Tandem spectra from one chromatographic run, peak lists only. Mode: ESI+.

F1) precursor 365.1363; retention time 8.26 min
> 50 % | 365.135
4–15 % | 98.982	121.098	145.101	159.117	185.132	254.278	255.209	349.260	363.252

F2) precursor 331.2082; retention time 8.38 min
> 50 % | 149.060	331.209
4–15 % | 95.088	97.055	297.161	329.193
≤ 4 % | 125.091	145.047	189.128	286.260

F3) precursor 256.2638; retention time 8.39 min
> 50 % | 256.264
4–15 % | 97.071	98.096	121.071	129.051	164.965	179.139	221.115	237.149	239.145

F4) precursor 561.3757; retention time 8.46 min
> 50 % | 561.378
15–50 % | 559.400
4–15 % | 161.099	175.135	263.158	559.513
≤ 4 % | 191.109	303.153	305.142	307.198

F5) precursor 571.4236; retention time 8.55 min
> 50 % | 571.420
15–50 % | 89.059	117.091	133.084	155.100	177.118	565.390	568.369	568.414	569.416

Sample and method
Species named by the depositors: Homo sapiens
Acquired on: maXis
Preparation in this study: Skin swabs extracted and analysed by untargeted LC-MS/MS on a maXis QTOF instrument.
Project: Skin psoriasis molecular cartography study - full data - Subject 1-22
